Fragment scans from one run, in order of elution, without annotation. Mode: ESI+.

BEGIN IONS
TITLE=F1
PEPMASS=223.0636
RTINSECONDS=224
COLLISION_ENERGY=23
223.0637 100
115.0363 15
END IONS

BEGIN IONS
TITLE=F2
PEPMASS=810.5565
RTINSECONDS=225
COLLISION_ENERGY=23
133.0860 100
177.1123 53
810.5579 47
641.3240 44
119.9025 44
176.0751 43
166.0017 42
225.9957 41
207.7636 40
171.8288 40
END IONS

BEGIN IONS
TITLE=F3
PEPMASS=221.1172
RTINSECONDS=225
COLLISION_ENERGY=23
221.1172 100
90.9768 14
93.9845 5
159.9972 4
56.0752 4
END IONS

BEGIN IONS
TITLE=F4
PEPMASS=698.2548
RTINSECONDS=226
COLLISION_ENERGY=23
228.9658 100
239.0945 55
80.9478 42
73.9806 39
677.9143 39
369.1224 37
299.2651 36
416.9955 36
295.1021 35
368.2130 33
END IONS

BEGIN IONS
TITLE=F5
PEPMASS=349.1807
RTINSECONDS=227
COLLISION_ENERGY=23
202.0894 100
324.9767 59
323.8610 59
245.8265 50
END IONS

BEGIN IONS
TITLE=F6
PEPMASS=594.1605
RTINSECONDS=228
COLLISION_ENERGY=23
184.0736 100
193.7706 49
90.0222 44
259.9806 42
337.4110 41
END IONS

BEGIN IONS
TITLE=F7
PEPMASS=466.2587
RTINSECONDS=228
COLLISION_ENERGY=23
149.9980 100
280.7501 89
94.9387 86
138.0070 83
END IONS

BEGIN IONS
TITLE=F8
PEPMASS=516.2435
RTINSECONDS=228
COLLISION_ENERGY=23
516.2429 100
202.0894 14
457.2342 8
81.9780 8
116.1542 8
137.1176 8
END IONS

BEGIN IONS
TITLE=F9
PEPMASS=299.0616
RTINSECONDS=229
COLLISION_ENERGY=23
202.0894 100
228.9695 86
225.1282 75
299.0634 62
293.3252 56
221.9630 55
END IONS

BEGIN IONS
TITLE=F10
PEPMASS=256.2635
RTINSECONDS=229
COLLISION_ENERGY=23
256.2631 100
END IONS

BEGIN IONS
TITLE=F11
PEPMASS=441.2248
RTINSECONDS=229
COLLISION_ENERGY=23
441.2247 100
202.0894 6
420.9107 4
114.9661 4
140.1613 4
117.1042 3
163.8869 3
290.2827 3
END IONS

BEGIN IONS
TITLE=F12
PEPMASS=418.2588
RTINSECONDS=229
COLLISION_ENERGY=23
228.9689 100
70.0409 90
55.9792 85
344.1905 85
297.0863 84
END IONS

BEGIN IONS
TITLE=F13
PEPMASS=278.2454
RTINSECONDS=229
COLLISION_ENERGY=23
278.2456 100
208.9623 35
END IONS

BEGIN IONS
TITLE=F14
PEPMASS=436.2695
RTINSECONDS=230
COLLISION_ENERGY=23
88.9784 100
193.0155 74
228.9716 71
228.9584 67
236.7834 65
187.1881 65
152.8425 64
430.2953 63
61.9383 63
198.0719 61
END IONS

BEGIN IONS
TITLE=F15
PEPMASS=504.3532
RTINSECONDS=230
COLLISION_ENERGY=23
416.0349 100
228.9636 81
309.0498 60
366.7066 59
58.9269 56
98.9815 55
258.7972 54
58.9445 53
END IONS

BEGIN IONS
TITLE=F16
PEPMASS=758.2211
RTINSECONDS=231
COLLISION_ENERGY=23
299.0616 100
503.1075 70
429.0889 65
355.0699 63
415.0361 42
359.0284 38
281.0511 31
239.0952 23
221.0848 21
149.0450 14
END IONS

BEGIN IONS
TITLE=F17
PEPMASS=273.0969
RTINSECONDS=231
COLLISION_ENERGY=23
129.0184 100
228.9636 52
202.7947 39
158.8454 38
148.1360 36
120.9280 36
137.1773 34
END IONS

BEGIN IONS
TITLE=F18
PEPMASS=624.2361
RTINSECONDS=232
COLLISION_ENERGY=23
202.0894 100
97.0441 63
543.8062 61
END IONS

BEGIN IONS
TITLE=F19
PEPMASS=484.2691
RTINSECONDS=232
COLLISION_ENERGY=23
484.2758 100
228.9702 59
202.0660 57
228.9569 46
455.2340 29
188.1488 26
74.9061 26
58.0091 25
79.8763 25
END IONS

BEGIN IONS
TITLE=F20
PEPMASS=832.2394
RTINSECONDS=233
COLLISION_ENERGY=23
355.0697 100
221.0844 27
299.0623 27
202.0893 16
281.0511 15
239.0952 13
228.9668 10
614.0887 9
429.0851 9
108.0849 8
END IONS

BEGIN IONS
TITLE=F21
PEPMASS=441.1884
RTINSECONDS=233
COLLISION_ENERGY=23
441.1884 100
271.2310 36
262.2710 31
END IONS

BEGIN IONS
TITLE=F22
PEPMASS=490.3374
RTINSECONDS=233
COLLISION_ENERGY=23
202.0772 100
169.0509 16
228.9609 16
265.0096 12
74.9963 10
END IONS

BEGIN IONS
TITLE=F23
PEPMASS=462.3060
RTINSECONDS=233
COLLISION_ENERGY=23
202.0775 100
203.0858 21
446.3385 15
275.3185 13
60.0122 13
188.0399 13
341.2722 12
432.3385 12
END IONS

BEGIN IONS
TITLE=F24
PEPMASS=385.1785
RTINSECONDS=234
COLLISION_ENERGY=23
385.1784 100
228.9641 8
105.0300 4
62.0241 4
59.9171 4
276.9371 4
170.9409 4
219.1166 4
END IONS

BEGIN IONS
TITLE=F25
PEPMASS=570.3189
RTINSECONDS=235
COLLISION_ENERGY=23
184.0734 100
570.3212 12
206.2521 5
228.9708 4
225.1917 4
224.9509 4
167.0445 4
276.9940 4
293.0919 4
471.3139 4
END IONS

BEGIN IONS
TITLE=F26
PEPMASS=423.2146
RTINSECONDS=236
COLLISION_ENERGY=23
423.2144 100
228.9662 7
194.0286 6
276.7049 5
185.8788 5
111.9346 5
225.1535 4
77.9041 4
END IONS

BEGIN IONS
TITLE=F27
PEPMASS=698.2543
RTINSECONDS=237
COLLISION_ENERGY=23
228.9665 100
239.0954 54
618.1151 41
107.0539 40
666.5302 39
331.9053 38
128.9321 38
524.3140 36
80.9478 35
END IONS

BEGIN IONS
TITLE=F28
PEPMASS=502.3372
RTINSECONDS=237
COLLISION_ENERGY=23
361.2739 100
228.9638 23
299.0619 19
343.7666 16
151.8145 15
355.8719 14
464.1868 13
149.0460 13
261.2818 13
102.0390 13
END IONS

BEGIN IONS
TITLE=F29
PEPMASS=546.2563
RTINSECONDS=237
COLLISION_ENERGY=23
546.2562 100
184.0733 13
185.0765 4
485.2028 3
161.0542 2
472.2074 2
125.8939 2
471.8585 1
END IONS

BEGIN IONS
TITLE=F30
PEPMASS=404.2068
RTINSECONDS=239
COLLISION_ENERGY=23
202.0893 100
265.2363 66
244.9531 57
60.8874 57
386.1754 53
88.1155 53
147.8335 53
188.0304 52
52.9733 48
END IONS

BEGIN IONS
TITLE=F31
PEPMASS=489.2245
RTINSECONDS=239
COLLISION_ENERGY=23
489.2252 100
202.0892 8
228.9664 7
400.9815 4
90.0247 4
308.7308 4
94.1247 4
261.3094 4
419.8215 4
END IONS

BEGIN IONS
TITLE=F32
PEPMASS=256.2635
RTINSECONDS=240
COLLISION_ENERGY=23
256.2632 100
END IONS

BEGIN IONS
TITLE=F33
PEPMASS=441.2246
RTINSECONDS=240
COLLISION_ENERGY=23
441.2243 100
252.0093 3
137.0478 3
162.9174 3
51.9710 2
221.2366 2
166.9558 2
186.0770 2
END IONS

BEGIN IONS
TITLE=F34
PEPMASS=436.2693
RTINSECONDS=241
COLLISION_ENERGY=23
60.7851 100
51.4338 91
176.5701 91
238.3653 90
103.9580 90
228.9638 87
243.6272 86
223.5036 85
401.1928 85
68.5297 82
END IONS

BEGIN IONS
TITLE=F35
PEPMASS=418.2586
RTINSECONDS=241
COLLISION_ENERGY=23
202.0893 100
228.9583 79
215.1284 56
112.1469 55
50.0690 54
343.6554 52
END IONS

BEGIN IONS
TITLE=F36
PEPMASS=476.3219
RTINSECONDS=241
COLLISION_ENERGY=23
137.8259 100
241.8850 92
68.1006 90
139.9236 89
171.1297 87
64.9302 87
56.0825 86
209.2219 80
END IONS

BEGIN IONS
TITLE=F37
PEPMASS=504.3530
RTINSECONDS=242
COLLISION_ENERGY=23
202.0893 100
299.0612 62
452.2724 54
149.0452 50
269.3390 47
279.1826 46
292.3294 44
316.7786 43
END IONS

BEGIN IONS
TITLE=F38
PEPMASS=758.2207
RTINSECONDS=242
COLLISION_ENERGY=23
299.0618 100
429.0886 69
415.0372 67
503.1074 58
355.0703 54
281.0509 46
359.0287 35
239.0955 21
221.0851 20
149.0453 17
END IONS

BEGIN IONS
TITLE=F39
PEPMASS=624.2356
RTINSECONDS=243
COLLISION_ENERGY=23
555.8715 100
152.2899 99
90.3950 94
95.9371 85
END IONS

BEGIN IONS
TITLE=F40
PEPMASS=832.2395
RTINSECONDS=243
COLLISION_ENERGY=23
355.0696 100
299.0629 26
239.0950 20
415.0366 17
281.0525 14
429.0880 14
221.0842 12
359.0289 11
225.0422 10
419.3221 10
END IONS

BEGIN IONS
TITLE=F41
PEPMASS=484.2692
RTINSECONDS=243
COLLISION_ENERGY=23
484.2726 100
202.0894 42
228.9612 31
128.1723 21
159.0172 21
244.9449 21
70.9473 18
END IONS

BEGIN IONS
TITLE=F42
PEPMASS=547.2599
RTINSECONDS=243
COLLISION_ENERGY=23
547.2595 100
202.0893 8
184.0731 7
136.9035 4
65.9854 4
83.9980 4
312.1531 3
91.8621 3
END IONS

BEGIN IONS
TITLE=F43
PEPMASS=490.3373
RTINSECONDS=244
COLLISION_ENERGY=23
202.0893 100
228.9645 73
412.1772 61
63.0795 59
155.9857 52
66.8815 51
477.7144 50
END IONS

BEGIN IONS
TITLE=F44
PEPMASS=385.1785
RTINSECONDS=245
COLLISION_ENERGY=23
385.1780 100
93.0698 5
228.9663 4
119.0857 3
107.0855 3
105.0695 3
91.0542 3
95.0853 3
81.0700 3
67.0542 2
END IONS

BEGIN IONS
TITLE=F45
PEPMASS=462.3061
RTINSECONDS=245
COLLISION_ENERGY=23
128.8751 100
214.9324 93
50.9754 90
71.0598 89
END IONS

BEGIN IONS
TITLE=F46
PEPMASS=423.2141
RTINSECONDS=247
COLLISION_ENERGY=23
423.2138 100
247.2486 4
244.2713 4
END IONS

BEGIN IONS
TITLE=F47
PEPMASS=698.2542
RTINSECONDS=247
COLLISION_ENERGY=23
369.1222 100
647.7859 88
194.0128 86
295.1006 85
228.9721 81
638.1606 80
630.2095 80
272.0261 76
206.0570 73
END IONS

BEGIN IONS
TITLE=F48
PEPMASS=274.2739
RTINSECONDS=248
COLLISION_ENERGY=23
274.2737 100
129.0181 3
228.9700 3
191.9749 3
165.0749 3
76.9109 2
END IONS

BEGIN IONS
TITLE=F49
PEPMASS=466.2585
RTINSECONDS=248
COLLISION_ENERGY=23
444.2643 100
308.1966 90
75.0833 84
END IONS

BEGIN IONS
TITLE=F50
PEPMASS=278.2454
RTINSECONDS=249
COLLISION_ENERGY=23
278.2466 100
228.9655 33
122.0361 22
212.0025 21
140.1674 18
END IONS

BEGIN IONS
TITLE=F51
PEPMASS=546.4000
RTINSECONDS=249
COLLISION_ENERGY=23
184.0730 100
167.9794 35
485.2033 33
185.0765 30
186.0777 24
133.0860 17
529.3710 15
472.2089 12
207.9981 9
228.9724 9
END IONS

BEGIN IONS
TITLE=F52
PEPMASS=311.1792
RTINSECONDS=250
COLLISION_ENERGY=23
228.9620 100
246.0156 57
68.0527 49
END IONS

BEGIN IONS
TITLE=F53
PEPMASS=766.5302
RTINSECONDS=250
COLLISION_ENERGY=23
133.0858 100
749.4974 59
766.5239 52
727.5524 40
304.0236 39
257.0923 38
80.9478 37
89.0599 37
84.9506 36
455.3516 36
END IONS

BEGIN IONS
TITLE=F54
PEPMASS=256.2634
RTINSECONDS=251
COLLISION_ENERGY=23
256.2634 100
202.0780 1
END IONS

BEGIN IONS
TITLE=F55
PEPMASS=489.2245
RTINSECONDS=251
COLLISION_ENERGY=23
489.2248 100
202.0775 19
203.0818 3
211.9924 3
END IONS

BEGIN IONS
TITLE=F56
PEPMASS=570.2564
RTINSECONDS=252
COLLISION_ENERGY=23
570.2563 100
184.0733 38
509.2061 6
167.9797 3
371.2284 3
185.0767 3
228.9612 2
103.0474 2
553.4290 2
266.0942 2
END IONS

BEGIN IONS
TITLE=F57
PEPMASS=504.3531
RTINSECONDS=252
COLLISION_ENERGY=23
416.0349 100
385.1776 97
228.9690 90
119.0179 69
66.9300 64
223.9922 64
END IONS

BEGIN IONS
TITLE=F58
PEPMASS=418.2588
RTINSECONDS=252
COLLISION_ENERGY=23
228.9658 100
197.1450 32
213.7776 30
66.9081 29
344.2518 28
116.1244 28
END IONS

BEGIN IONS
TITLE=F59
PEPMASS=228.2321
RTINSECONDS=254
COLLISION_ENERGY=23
228.2321 100
55.0630 1
END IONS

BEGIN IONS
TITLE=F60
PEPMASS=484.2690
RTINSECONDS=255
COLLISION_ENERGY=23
484.2754 100
228.9713 16
369.8336 13
377.1696 12
104.8837 12
322.8458 12
464.0250 11
242.2831 10
END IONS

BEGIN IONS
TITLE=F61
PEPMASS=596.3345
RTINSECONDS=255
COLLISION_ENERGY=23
184.0733 100
596.3315 13
202.0893 5
228.9705 4
75.9547 3
192.1512 3
72.8915 3
72.8888 3
END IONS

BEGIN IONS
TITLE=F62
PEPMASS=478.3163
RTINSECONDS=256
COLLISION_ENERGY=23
228.9717 100
55.9050 86
330.3819 71
130.0176 70
144.0374 69
350.1680 68
77.9987 67
314.2253 65
103.1041 61
END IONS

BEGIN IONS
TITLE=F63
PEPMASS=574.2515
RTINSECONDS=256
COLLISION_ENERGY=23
574.2505 100
184.0733 17
528.2452 12
463.2205 10
186.0774 5
185.0769 5
228.9684 4
167.9796 3
145.9975 2
506.2628 2
END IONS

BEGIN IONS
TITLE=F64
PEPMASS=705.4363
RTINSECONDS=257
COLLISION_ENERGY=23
228.9669 100
177.1124 93
654.8942 73
664.0115 63
184.0738 63
420.3996 57
320.7805 55
END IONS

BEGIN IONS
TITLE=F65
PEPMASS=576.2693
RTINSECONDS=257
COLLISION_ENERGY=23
533.2263 100
576.2656 77
435.2495 49
164.0086 40
202.0892 18
487.2221 15
413.2668 13
120.9659 11
144.9438 9
472.7832 9
END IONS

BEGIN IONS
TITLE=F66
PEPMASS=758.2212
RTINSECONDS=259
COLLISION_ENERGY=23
299.0616 100
503.1067 60
429.0887 60
355.0700 44
415.0370 38
359.0286 36
281.0506 32
239.0956 17
167.0558 15
221.0851 13
END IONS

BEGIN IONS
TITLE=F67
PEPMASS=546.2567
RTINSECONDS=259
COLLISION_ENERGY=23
546.2561 100
184.0733 19
485.2028 4
185.0767 3
186.0778 2
167.9797 2
472.2078 2
133.0859 1
529.3694 1
227.0885 1
END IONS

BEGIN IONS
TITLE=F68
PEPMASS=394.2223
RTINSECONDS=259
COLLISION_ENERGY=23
228.9626 100
228.9762 40
134.9581 35
122.8492 34
333.9843 33
152.8776 30
72.8766 30
END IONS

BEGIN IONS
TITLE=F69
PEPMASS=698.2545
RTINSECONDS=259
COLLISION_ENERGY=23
295.1029 100
162.0941 64
144.9903 63
433.1378 61
81.0698 61
END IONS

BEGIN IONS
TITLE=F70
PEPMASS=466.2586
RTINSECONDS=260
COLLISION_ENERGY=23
202.0659 100
202.0894 84
88.9781 57
316.0395 50
102.0233 46
140.8409 46
50.9713 45
139.0499 44
146.0944 43
82.0187 42
END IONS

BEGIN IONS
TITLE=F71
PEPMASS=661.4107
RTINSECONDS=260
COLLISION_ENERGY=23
177.1121 100
329.1893 89
373.2178 82
221.1391 65
201.0710 61
501.0974 55
364.1227 53
395.8247 49
END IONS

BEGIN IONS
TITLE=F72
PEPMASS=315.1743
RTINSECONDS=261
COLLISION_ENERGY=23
72.9546 100
267.0760 90
END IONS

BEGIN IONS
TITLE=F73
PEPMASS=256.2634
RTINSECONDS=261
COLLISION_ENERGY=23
256.2632 100
END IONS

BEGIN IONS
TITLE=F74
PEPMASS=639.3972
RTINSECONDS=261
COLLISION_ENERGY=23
177.1121 100
133.0859 94
184.0736 89
228.9672 54
143.0433 52
264.2675 50
153.8433 47
164.9646 47
END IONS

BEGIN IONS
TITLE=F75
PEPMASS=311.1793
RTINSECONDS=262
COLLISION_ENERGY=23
202.0659 100
265.8785 57
228.9681 54
294.9392 50
END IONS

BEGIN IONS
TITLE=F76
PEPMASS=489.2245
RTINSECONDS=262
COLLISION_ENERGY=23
489.2250 100
57.0497 3
180.0479 3
130.9449 2
END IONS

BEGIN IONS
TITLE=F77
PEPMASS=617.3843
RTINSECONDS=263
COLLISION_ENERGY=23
133.0860 100
202.0892 79
228.9684 58
331.7416 51
310.3280 49
537.5668 46
END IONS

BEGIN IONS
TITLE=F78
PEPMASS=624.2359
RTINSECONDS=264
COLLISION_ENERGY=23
184.0734 100
202.0893 26
228.9669 22
104.0563 19
227.1535 17
204.1332 16
120.9040 16
221.0526 16
END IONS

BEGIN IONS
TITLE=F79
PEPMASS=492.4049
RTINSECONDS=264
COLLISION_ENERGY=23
209.1166 100
257.9045 100
290.2442 90
110.0408 89
148.8265 89
172.1968 83
174.7898 82
END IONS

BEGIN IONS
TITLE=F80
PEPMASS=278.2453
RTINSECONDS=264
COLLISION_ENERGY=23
202.0773 100
278.2458 88
96.9367 14
60.0138 14
END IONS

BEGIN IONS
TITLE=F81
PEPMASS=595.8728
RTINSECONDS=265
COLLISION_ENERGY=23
184.0735 100
105.0699 23
202.0774 19
133.0862 5
89.0599 4
228.9693 4
536.2481 4
203.0826 3
146.9817 3
125.9206 3
END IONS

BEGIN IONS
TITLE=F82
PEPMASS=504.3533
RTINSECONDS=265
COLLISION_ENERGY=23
202.0777 100
363.2899 21
203.0813 18
93.9678 17
360.3023 16
149.0444 16
416.0369 15
466.7840 15
240.7584 14
205.1544 12
END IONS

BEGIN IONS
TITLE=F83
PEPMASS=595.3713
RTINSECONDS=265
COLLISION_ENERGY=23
184.0735 100
202.0783 89
536.2460 37
228.9655 17
177.1119 16
419.0003 15
488.0078 14
316.0469 14
332.6735 14
155.0501 13
END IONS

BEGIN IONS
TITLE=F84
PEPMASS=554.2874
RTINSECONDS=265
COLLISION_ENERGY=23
413.2679 100
554.2800 11
511.2327 9
244.1642 8
72.8895 7
END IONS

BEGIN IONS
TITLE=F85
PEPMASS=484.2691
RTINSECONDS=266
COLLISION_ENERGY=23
484.2752 100
202.0778 65
203.0819 12
228.9597 12
387.6559 11
327.1998 9
467.3576 9
133.0860 9
53.9935 9
476.3365 9
END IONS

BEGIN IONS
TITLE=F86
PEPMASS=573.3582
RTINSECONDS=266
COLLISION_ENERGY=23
184.0735 100
185.0773 20
202.0781 12
105.0698 7
528.2459 4
228.9658 3
END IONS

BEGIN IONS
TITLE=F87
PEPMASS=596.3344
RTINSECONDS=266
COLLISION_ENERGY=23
184.0735 100
202.0778 19
596.3304 12
105.0701 11
106.0737 3
319.0707 3
228.9619 3
203.0815 3
363.8190 2
313.1251 2
END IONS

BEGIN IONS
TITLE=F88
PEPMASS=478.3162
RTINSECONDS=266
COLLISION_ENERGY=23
228.9651 100
401.4092 51
68.9085 46
END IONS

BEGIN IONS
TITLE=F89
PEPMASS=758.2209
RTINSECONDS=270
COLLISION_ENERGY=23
299.0615 100
503.1075 67
429.0889 61
281.0509 46
355.0702 45
415.0366 43
359.0297 41
239.0952 21
221.0849 19
341.0200 16
END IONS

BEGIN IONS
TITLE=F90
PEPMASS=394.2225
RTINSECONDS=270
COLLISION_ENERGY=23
202.0893 100
228.9626 66
71.0656 58
102.0479 58
53.0700 45
END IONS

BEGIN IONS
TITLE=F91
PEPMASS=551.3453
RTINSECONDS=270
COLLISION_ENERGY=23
508.2514 100
164.0086 98
509.2274 95
105.0699 34
181.9420 29
120.9661 26
389.8846 25
309.3175 24
433.7560 24
126.9872 23
END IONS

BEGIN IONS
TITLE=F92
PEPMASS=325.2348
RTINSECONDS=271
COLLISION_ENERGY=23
325.2347 100
228.9610 3
120.9435 3
262.1565 3
180.8953 3
103.0150 3
92.9278 3
74.0467 3
228.9743 3
END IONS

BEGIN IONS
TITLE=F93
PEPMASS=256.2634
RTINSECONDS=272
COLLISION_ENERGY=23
256.2631 100
END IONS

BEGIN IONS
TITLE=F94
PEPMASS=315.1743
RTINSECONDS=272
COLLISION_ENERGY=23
228.9653 100
166.1060 72
225.9553 61
END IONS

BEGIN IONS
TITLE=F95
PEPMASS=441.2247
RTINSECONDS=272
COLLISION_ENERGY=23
441.2241 100
241.9982 2
322.8850 2
98.8821 2
341.8940 2
347.8659 2
179.9976 1
END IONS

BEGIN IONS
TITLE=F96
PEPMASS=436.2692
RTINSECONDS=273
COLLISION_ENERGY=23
261.7182 100
70.0545 95
340.2421 94
391.2232 93
312.2484 93
91.9726 90
249.9974 88
225.9229 84
END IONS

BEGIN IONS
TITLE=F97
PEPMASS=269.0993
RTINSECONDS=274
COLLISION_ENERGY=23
269.0991 100
END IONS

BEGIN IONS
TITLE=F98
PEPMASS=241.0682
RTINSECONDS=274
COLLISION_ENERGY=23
241.0681 100
228.9621 37
149.9521 13
144.9250 12
228.9747 12
183.8134 12
END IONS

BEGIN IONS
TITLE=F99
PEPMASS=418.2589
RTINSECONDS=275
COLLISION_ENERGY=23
228.9662 100
194.7356 97
277.5121 96
67.2394 93
92.1561 90
61.6234 90
141.2417 88
159.3490 87
78.7684 87
337.4257 84
END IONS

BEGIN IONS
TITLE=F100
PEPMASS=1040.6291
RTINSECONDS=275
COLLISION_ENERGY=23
133.0860 100
329.1906 74
202.0891 56
619.7534 37
814.9048 35
810.0101 32
804.9756 32
294.8969 31
903.2614 31
446.2614 31
END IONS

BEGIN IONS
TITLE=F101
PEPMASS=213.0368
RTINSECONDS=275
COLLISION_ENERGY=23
202.0894 100
88.9782 58
108.0118 49
END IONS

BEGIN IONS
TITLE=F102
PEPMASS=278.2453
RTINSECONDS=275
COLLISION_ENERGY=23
278.2450 100
207.2325 11
122.0129 11
86.0619 11
98.9814 10
END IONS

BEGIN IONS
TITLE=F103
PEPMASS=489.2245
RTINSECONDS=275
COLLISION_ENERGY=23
489.2251 100
400.9847 4
264.0088 2
476.9713 2
225.9537 2
165.8388 2
END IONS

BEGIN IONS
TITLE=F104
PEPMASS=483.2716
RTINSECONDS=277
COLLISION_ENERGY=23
228.9642 100
467.3567 92
340.3990 80
398.7495 77
227.2792 75
END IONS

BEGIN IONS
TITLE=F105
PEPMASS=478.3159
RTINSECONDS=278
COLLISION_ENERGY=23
202.0893 100
228.9648 83
93.0784 51
428.0385 45
END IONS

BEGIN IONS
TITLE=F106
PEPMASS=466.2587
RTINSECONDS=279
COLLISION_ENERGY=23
228.9632 100
301.7579 43
87.0543 41
END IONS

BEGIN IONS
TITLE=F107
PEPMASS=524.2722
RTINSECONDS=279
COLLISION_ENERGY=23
184.0733 100
524.2725 79
185.0771 5
481.2323 5
186.0782 3
104.1071 2
END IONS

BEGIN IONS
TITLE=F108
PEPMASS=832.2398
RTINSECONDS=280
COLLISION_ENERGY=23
355.0696 100
299.0620 29
429.0886 22
221.0850 19
202.0892 19
281.0503 13
239.0947 12
415.0380 12
641.8851 11
228.9634 10
END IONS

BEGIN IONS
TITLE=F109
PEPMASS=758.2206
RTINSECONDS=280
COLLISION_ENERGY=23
299.0618 100
429.0887 65
503.1078 54
415.0373 45
355.0699 44
281.0512 44
359.0287 33
221.0843 24
239.0957 21
341.0185 18
END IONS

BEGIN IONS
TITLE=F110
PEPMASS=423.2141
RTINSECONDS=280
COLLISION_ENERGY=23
423.2142 100
399.0308 2
337.9526 2
56.9929 2
190.8575 2
375.1723 2
83.9380 2
END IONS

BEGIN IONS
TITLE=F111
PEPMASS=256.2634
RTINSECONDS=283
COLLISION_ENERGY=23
256.2631 100
END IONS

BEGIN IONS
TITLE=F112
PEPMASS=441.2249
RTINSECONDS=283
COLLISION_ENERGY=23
441.2245 100
236.2329 2
77.1037 2
414.6702 1
399.3272 1
52.0094 1
END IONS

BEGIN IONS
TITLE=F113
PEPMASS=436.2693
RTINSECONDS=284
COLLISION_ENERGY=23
228.9675 100
316.0553 73
374.8152 67
314.7826 67
347.1738 66
71.0299 64
END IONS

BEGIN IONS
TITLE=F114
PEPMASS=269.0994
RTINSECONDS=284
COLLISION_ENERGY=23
269.0992 100
END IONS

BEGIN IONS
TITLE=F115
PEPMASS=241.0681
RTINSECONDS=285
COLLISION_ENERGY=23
241.0694 100
128.0623 24
199.8186 20
104.9621 20
75.0378 17
END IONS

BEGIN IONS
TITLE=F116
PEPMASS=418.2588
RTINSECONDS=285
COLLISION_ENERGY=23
228.9630 100
292.0038 92
227.8246 87
60.9622 84
109.8504 80
END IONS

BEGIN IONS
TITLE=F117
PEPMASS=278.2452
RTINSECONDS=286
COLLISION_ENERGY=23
278.2453 100
202.0894 20
232.7919 14
80.9482 10
62.0619 10
END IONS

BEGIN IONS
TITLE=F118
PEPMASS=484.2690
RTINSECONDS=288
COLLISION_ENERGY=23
484.2750 100
228.9680 19
380.2811 13
375.9467 11
196.8110 10
342.1493 9
END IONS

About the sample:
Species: Homo sapiens
Acquired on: Thermo Orbitrap Exploris 240
Treatment: HCMV infection (TB40/E-GFP)
Material: cultured fibroblast cells
Time: 24 hours post infection
Strain: HFF-hTERT fibroblasts
This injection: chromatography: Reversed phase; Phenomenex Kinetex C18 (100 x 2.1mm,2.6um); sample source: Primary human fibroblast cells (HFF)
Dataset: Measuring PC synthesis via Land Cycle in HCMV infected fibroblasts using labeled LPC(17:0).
